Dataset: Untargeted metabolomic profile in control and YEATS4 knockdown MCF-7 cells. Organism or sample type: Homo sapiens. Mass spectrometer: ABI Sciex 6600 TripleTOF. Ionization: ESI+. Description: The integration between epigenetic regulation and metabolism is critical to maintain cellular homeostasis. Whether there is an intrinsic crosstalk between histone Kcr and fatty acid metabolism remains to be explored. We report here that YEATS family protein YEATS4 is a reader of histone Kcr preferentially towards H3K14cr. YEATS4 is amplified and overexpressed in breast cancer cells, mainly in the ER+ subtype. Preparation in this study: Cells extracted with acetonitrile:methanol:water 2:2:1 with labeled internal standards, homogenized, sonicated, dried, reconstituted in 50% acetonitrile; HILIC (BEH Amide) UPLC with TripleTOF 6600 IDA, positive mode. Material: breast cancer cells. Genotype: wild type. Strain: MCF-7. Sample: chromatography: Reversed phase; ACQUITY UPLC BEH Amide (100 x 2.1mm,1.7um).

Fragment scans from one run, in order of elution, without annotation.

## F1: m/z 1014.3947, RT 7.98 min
978.3929:999 955.8937:345 970.2424:345 971.5561:345 993.1746:345 245.9503:173 248.0928:173 257.7139:173 269.1594:173 295.2399:173 334.1302:173 392.7157:173 424.9445:173 451.1583:173 452.9033:173 468.9939:173 473.6773:173 501.2340:173 528.2026:173 528.7162:173 530.1714:173 532.6562:173 534.9031:173 544.3182:173 563.9186:173 569.2139:173 580.1903:173 637.5632:173

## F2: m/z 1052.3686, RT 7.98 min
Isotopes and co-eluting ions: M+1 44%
1052.3562:999 873.2543:564 180.0948:531 204.0999:212 448.9729:212 613.1949:212 971.5430:212 1014.3685:212 1014.5117:212 1024.5590:212 193.1187:106 195.7917:106 203.0252:106 300.6762:106 361.1646:106 520.6074:106 562.0378:106 614.1663:106 615.1837:106 616.3694:106 617.9719:106 648.7079:106 651.4096:106 657.6334:106 660.4294:106 666.3476:106 678.4243:106 692.4278:106

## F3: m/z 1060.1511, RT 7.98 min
1060.1530:999 469.5145:130 516.6899:130 676.3760:130 709.0494:130 749.2218:130 942.1781:130 971.5386:130 971.7927:130 977.3162:130 1014.3326:130 1016.9169:130 1052.3335:130 1052.5522:130 564.2223:65 571.9230:65 572.4507:65 575.2754:65 576.2736:65 588.7318:65 595.7875:65 598.2015:65 602.5369:65 607.4073:65 609.2964:65 611.2407:65 613.1844:65 613.4559:65

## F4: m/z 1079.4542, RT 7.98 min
1079.4541:999 1060.0020:468 1060.1758:281 1060.3085:281 184.0791:187 212.1445:187 291.9048:187 344.1406:187 500.0202:187 509.2227:187 528.2219:187 552.2422:187 673.4041:187 971.4247:187 1059.7136:187 1059.8738:187 1060.4412:187 1067.3676:187 288.8204:94 305.7713:94 307.0973:94 313.2379:94 313.7206:94 538.7258:94 540.9005:94 546.7932:94 547.2501:94 550.3152:94

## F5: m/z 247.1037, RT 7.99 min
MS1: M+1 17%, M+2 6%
136.0653:999 148.0714:54

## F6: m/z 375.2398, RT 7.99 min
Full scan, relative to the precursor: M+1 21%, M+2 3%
375.2380:999 100.0795:420 117.1059:244 169.1009:196 228.1796:164 127.0906:85 246.1928:77 187.1137:60 60.0816:60 84.0816:41 316.1623:36 58.0650:35 110.0627:26 152.0724:22 129.1043:21 183.1213:20 271.1366:19

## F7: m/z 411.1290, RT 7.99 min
375.2408:999 100.0781:263 169.1046:169 84.0829:88 117.1059:88 182.0825:88 187.1080:88 228.1754:88 127.0922:58 136.0653:58 140.0597:58 150.0549:58 241.1232:58 246.1994:58 316.1623:58

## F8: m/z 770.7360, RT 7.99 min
120.0857:999 136.0653:248 276.1465:248 410.0532:248 514.9472:248 70.0725:165 86.1001:165 428.0646:165 449.2171:165 450.2126:165 508.2813:165 508.7789:165 515.2789:165 515.6012:165 548.2829:165 594.3203:165 673.1270:165 60.0467:83 184.0848:83 232.0832:83 277.1118:83 295.9986:83 348.0781:83 357.4165:83 363.0392:83 366.1386:83 398.2102:83 538.7226:83

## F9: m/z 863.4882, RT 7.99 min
708.7389:999 755.7369:957 652.0339:860 755.4202:839 676.0435:811 785.1010:708 709.3938:578 675.7037:539 72.0819:484 756.0809:458 709.0719:426 652.3569:375 731.7414:353 676.3687:327 732.0721:327 738.0771:327 785.4475:327 799.4841:327 200.1101:261 429.2314:261 560.3167:261 827.7967:261 848.9808:261 44.0495:196 240.1421:196 271.1436:196 358.1821:196 609.0155:196

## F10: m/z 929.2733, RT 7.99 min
902.6686:999 914.5214:999 929.2640:999 709.0794:749 785.7745:749 902.8417:749 903.0063:749 274.3349:500 391.1993:500 622.0452:500 652.0303:500 675.7146:500 676.0507:500 785.1127:500 828.1404:500 828.4478:500 869.4874:500 905.7578:500 911.8373:500 914.6744:500 914.8486:500 915.0995:500 915.3461:500 926.5114:500 488.2398:250 828.7715:250 829.6861:250 830.0828:250

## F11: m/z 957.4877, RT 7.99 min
929.2769:999 929.6882:999 184.0810:666 460.0042:666 702.3593:666 785.3687:666 913.4379:666 929.4825:666 929.8896:666 951.7963:666 952.1519:666 208.0521:333 225.8272:333 228.0692:333 285.1469:333 336.3250:333 343.8929:333 360.1664:333 383.4523:333 493.9578:333 494.5139:333 503.8994:333 505.8825:333 518.2820:333 561.3484:333 588.2953:333 594.2791:333 652.4036:333

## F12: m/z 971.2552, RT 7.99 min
755.7640:999 785.4357:994 755.4241:959 785.0970:916 708.7352:832 676.0471:522 756.0886:432 675.7183:414 709.0757:334 785.7745:319 966.9882:233 732.0760:226 828.1243:219 738.0771:217 851.4723:164 827.7927:161 761.7566:148 804.4550:139 72.0819:134 652.0339:134 709.4012:134 731.7414:134 756.4171:134 804.1321:134 851.8168:134 966.7391:134 737.7641:133 652.3713:107

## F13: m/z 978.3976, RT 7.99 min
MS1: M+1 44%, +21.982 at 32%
978.4017:999 971.4160:415 971.5430:352 528.2090:254 971.6700:150 971.7971:150 755.4202:120 785.4475:120 816.3451:120 184.0791:90 366.1520:90 451.1942:90 708.7164:90 755.7524:90 785.1127:90 785.7705:90 828.1283:90 851.8045:90 971.2933:90 360.9376:60 415.1631:60 650.4666:60 654.2859:60 676.3870:60 709.0757:60 709.4200:60 732.7454:60 738.0619:60

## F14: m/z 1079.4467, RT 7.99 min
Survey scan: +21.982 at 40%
1079.4403:999 978.4017:599 971.4160:400 166.8260:200 184.0829:200 218.1969:200 294.7764:200 313.0588:200 334.8370:200 338.0205:200 377.8396:200 397.1508:200 463.3410:200 528.2219:200 529.9675:200 563.3847:200 581.6265:200 582.6030:200 635.1631:200 702.9739:200 783.3693:200 816.3451:200 851.7471:200 858.6351:200 917.3966:200 960.3918:200 971.5211:200 971.7971:200

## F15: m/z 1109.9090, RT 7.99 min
1109.9050:999 971.4335:60 93.9072:40 614.1941:40 971.5474:40 971.6700:40 976.1655:40 1079.5789:40 1092.7838:40 1100.0479:40 1106.5925:40 1106.7889:40 1106.9152:40 1107.0695:40 1107.7429:40 270.1563:20 340.7052:20 358.2166:20 366.1493:20 367.1100:20 969.2008:20 976.5080:20 978.3182:20 978.6699:20 979.0436:20 996.1975:20 998.2256:20 1003.4453:20

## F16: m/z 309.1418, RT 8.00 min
84.0470:999 76.0255:608 77.0250:608 85.0498:608 97.0312:456 130.0564:456 163.0326:456 116.0167:304 142.0394:304 143.0344:304 162.0292:304 170.0657:304 171.0384:304 179.0612:304 188.0880:304 208.0706:304 225.1037:304 234.0768:304 238.0802:304 57.0554:152 59.0016:152 83.8718:152 88.9108:152 101.0380:152 104.9083:152 108.0463:152 111.0440:152 114.0677:152

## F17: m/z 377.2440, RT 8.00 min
377.2422:999 100.0796:252 117.1091:151 118.1105:151 169.1030:151 170.1060:151 59.0707:101 101.0916:101 141.1013:101 188.1266:101 193.1014:101 228.1715:101 230.1820:101 246.1888:101 273.1355:101 60.0839:50 77.0225:50 102.0576:50 119.1115:50 162.0847:50 171.1046:50 183.1120:50 184.0737:50 207.0886:50 229.1682:50 248.1973:50 255.1442:50 257.0942:50

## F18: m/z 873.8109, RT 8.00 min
873.8123:999 70.0691:167 102.0505:167 136.0819:167 184.0794:167 228.0102:167 230.1948:167 312.9897:167 313.6638:167 344.1907:167 369.1842:167 377.2559:167 401.7438:167 402.2313:167 422.2350:167 603.3073:167 606.5599:167 614.1916:167 622.0251:167 720.1218:167 721.4197:167 776.0204:167 815.1061:167 824.4897:167 825.7936:167 827.1592:167 849.7480:167 855.5795:167

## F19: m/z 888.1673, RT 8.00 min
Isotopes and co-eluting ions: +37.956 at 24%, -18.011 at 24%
712.1300:999 308.1108:443 873.8206:354 873.5630:266 874.1487:266 888.1658:266 184.0794:177 583.0687:177 86.1002:89 168.9660:89 195.1869:89 204.0902:89 297.2916:89 334.3902:89 345.7542:89 365.4242:89 385.1693:89 440.2113:89 465.5132:89 550.9097:89 614.1881:89 632.1253:89 636.9860:89 637.9050:89 675.0254:89 689.8463:89 691.3051:89 711.8600:89

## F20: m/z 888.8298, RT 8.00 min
888.8234:999 713.1279:543 308.1059:243 712.1150:243 184.0813:146 309.1057:146 760.1915:146 387.1715:97 484.1439:97 560.1379:97 791.0358:97 873.8123:97 886.4201:97 203.1917:49 219.1116:49 229.0576:49 256.0969:49 258.1070:49 325.1645:49 325.2811:49 340.8380:49 343.2787:49 349.1991:49 364.8951:49 583.0823:49 753.3948:49 758.6501:49 763.0500:49

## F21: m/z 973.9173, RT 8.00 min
971.6715:999 971.7898:812 971.9256:403 972.0396:384 971.5445:380 785.7678:285 755.7498:184 785.4409:176 709.0618:149 756.0936:143 737.7462:116 785.1022:95 708.7325:88 709.3949:76 852.1463:75 786.1145:62 676.0408:60 738.0936:57 755.4291:57 675.7120:46 731.7387:46 756.4299:46 804.7870:46 828.1417:46 851.8058:46 889.1545:46 972.1797:46

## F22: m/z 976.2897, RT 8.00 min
976.2900:999 974.2886:895 974.1746:706 974.0298:675 974.4114:521 971.6672:107 971.9125:85 974.5430:85 974.6703:85 971.5620:64 971.7942:64 972.0483:64 281.8629:43 330.3701:43 785.0864:43 785.4369:43 785.7520:43 800.7932:43 804.4522:43 878.1797:43 944.5061:43 964.1250:43 964.5352:43 971.1459:43 973.8018:43 974.7888:43

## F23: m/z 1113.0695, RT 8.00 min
976.7950:999 976.5491:673 976.2900:538 976.6808:538 974.1746:403 976.4305:403 976.9048:403 1110.4733:403 107.8594:269 152.8813:269 204.0922:269 973.3720:269 974.4246:269 974.8063:269 977.0278:269 1015.0237:269 1015.1938:269 1021.7374:269 1095.2910:269 1109.1952:269 1109.8787:269 1110.0331:269 1111.0447:269 229.9667:134 235.8044:134 358.8080:134 375.2332:134 378.1025:134

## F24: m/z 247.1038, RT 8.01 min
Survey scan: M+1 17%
136.0671:999 148.0648:158 84.0483:52

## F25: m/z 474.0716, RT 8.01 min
394.1017:999 376.0857:834 182.0828:766 136.0655:500 376.2411:394 97.0562:158 116.8811:158 206.0645:158 262.0506:158 277.9551:158 352.1994:158 112.0251:79 133.0610:79 148.0682:79 162.1634:79 165.0522:79 167.0696:79 169.2017:79 170.0675:79 174.0715:79 177.9384:79 183.0626:79 184.0718:79 202.0754:79 216.9369:79 219.0263:79 244.1467:79 257.8474:79

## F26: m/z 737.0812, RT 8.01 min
737.0783:999 387.1632:711 316.1253:476 227.0795:149 245.0874:149 288.1334:149 388.1732:149 486.2428:149 694.0570:149 70.0691:111 317.1356:111 102.0576:74 147.1223:74 176.0742:74 212.1161:74 394.1129:74 639.1692:74 663.8080:74 719.3602:74 731.0888:74 226.1423:37 228.0760:37 329.8646:37 391.8757:37 397.4764:37 405.1764:37 409.1039:37 413.7246:37

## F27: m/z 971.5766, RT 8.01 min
785.4330:999 755.7536:907 709.0656:745 755.4252:735 785.0982:732 785.7678:715 708.7288:648 756.0859:566 676.0445:508 851.8058:336 709.4174:334 676.3698:325 652.3615:322 675.7120:313 731.7426:305 804.4482:256 738.0783:242 732.0657:230 738.4220:227 804.7870:212 72.0832:208 827.7980:201 851.4695:188 737.7538:182 786.1066:178 941.0238:173 786.4495:169 804.0975:167

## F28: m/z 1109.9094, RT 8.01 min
1109.9067:999 971.4175:232 1083.1991:184 971.7986:181 971.5445:155 971.6715:111 785.1140:50 971.9169:50 1083.6016:50 676.0335:40 708.7325:40 785.4369:40 1082.9910:40 1083.4026:40 1083.8097:40 1097.4083:40 755.7614:30 756.0936:30 972.0527:30 1029.1857:30 1071.9933:30 1097.6178:30 1097.7947:30 1106.7533:30 1106.8749:30 1107.4780:30 184.0851:20 248.1441:20

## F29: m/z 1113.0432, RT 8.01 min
1110.0471:999 1110.3235:837 1110.1876:707 1113.0365:490 1109.9067:488 1110.4873:338 1109.7616:92 1110.6091:92 184.0851:69 554.7394:46 734.9394:46 1106.7439:46 1110.7543:46

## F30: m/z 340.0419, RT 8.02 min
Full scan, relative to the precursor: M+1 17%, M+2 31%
262.9544:999 86.0988:350 322.0320:140 218.9222:97 236.9365:68 280.9598:67

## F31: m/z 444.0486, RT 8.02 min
152.0604:999 97.0298:50 86.0975:40 184.0793:40 366.9327:40

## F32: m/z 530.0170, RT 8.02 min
97.0312:999 280.9033:742 376.9336:685 296.9596:638 250.1004:500 136.0654:400 152.0604:300 216.9947:300 184.0793:200 200.9362:200 206.0644:200 232.0920:200 278.9634:200 330.0737:200 415.9685:200 432.0228:200 450.0371:200 66.0989:100 71.0844:100 86.0728:100 129.1012:100 145.0702:100 158.8676:100 179.0517:100 180.0950:100 189.0258:100 194.0888:100 240.1380:100

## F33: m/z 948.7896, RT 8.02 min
944.4926:999 301.1665:936 316.1226:798 944.2421:785 387.1602:613 944.0003:517 133.0641:434 916.0019:402 944.7561:373 915.7552:322 945.8406:306 486.2332:294 227.0730:281 915.4873:233 302.1649:223 945.5641:223

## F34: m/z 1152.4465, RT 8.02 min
948.7517:999 948.9985:655 948.4963:571 948.2540:208 949.2452:115 487.1943:92 649.2456:73 811.3104:73

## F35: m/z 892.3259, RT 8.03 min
892.3207:999 184.0869:77 204.0921:51 237.9370:51 353.8099:51 355.2229:51 413.2186:51 509.2930:51 605.8399:51 708.2907:51 875.2455:51 875.4951:51 886.1309:51 886.4614:51 886.7962:51 222.8447:26 227.7767:26 230.0668:26 233.0865:26 237.1723:26 243.8019:26 245.7698:26 345.3334:26 348.0680:26 425.2202:26 428.1145:26 500.2407:26 500.4419:26

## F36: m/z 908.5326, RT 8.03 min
184.0831:999 906.0294:999 892.4886:749 902.4879:749 114.0586:500 252.1583:500 346.3344:500 357.0848:500 411.0446:500 431.2461:500 517.8699:500 540.5579:500 582.3119:500 635.1461:500 733.1075:500 793.6265:500 818.4553:500 837.4368:500 873.0558:500 892.3165:500 905.7037:500

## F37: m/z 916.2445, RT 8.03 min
908.4888:999 908.8446:999 613.1885:248 184.0831:149 855.2337:149 79.0910:99 221.1779:99 280.0936:99 367.1562:99 550.1311:99 571.4263:99 757.8525:99 792.1781:99 818.2503:99 838.3928:99 908.1584:99 908.9802:99 909.1624:99 909.4718:99 214.7502:50 241.2434:50 247.9603:50 254.0296:50 442.2805:50 514.0137:50 519.1980:50 520.3226:50 523.2953:50

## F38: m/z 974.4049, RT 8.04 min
974.4153:999 180.0950:783 972.1792:75 972.0434:51

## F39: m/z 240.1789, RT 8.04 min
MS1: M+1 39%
98.0610:999 73.0372:500 91.0449:500 100.1047:500 108.9655:500 112.0546:500 135.0965:500 155.1588:500 180.9577:500 42.9263:428 44.9759:428 101.8900:428 143.1821:428 144.8534:428 147.0879:428 148.1243:428 148.8967:428 152.1416:428 153.9445:428 160.0600:428 160.8023:428 161.7946:428 162.0575:428 162.9659:428 164.1287:428 164.9417:428 167.0874:428 171.0289:428

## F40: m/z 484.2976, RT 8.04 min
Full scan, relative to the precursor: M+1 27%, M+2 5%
484.2945:999 351.2498:65 84.0829:43 58.0682:9 369.2752:9 126.0959:6 128.1113:6 240.1812:6 355.0953:6 411.2434:6

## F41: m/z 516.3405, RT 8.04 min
484.3007:999 351.2604:52

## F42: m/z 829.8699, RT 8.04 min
184.0771:999 444.1971:999 516.3384:999 686.6483:999 74.0616:500 74.9739:500 86.1026:500 87.0585:500 92.0844:500 106.0410:500 133.0737:500 221.8343:500 226.8716:500 227.0727:500 227.8230:500 258.1155:500 317.1725:500 318.1368:500 324.7357:500 361.2712:500 372.1543:500 376.7885:500 387.1486:500 389.3917:500 422.9333:500 491.2346:500 491.3405:500 508.1955:500

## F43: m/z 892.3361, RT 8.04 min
892.3278:999 70.0666:28 204.0918:28 368.3549:28 466.4285:28 676.5986:28 693.3560:28 698.4127:28 830.1918:28 830.3740:28 229.2614:14 233.7818:14 247.0976:14 256.1774:14 305.1276:14 449.2288:14 453.8606:14 459.0972:14 465.9521:14 469.7092:14 478.8880:14 497.5467:14 503.1360:14 508.0023:14 513.3250:14 517.3831:14 519.7578:14 528.6514:14

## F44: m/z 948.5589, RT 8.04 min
301.1636:999 944.2407:889 944.4999:842 944.0032:752 915.4860:481 316.1221:436 945.5756:392 387.1597:384 915.7454:351 945.7917:348 946.0727:246 227.0727:227 133.0656:209 915.2436:209

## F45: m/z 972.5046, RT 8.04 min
948.5079:999 948.2569:616 948.7546:489 948.9971:128 947.9929:117

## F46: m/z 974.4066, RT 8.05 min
974.4050:999 180.0929:694 972.1515:51 972.3049:51 972.4977:51 205.0566:34 446.7272:34 661.3070:34 696.0823:34 729.3593:34 785.4313:34 908.8560:34 948.5209:34 949.9974:34 970.2682:34 971.2928:34 971.9280:34 972.6949:34

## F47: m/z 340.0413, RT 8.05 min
262.9585:999 86.0987:468 218.9260:260 322.0265:131 236.9383:105 280.9688:105 71.0748:79 184.0809:79

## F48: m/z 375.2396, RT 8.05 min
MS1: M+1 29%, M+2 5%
375.2378:999 100.0766:422 169.0990:323 117.1074:318 228.1838:110 127.0921:88 246.1838:66 58.0682:44 60.0805:44 129.1042:44 152.0757:44 187.1059:44 262.9585:44 316.1696:44 82.0693:22 110.0597:22 113.1044:22 115.0753:22 118.0323:22 124.0762:22 140.0713:22 141.1061:22 155.0888:22 155.9440:22 195.9097:22 197.1351:22 201.1292:22 211.1201:22

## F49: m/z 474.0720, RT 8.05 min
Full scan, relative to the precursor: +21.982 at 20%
394.1009:999 182.0881:815 376.0931:553 97.0518:234 375.2405:234 100.0766:156 278.1045:156 79.0122:78 131.1192:78 174.0100:78 187.8680:78 188.7841:78 193.0815:78 210.0820:78 211.1119:78 224.1070:78 244.0210:78 251.1212:78 252.1668:78 316.9598:78 322.9527:78 375.8370:78 377.0586:78 432.9778:78 462.9566:78 474.0656:78 322.2257:67 324.0826:67

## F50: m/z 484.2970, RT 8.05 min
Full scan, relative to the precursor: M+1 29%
484.3007:999 351.2551:47 84.0829:28 369.2617:14

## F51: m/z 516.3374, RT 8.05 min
484.2945:999 516.3447:122 351.2472:99
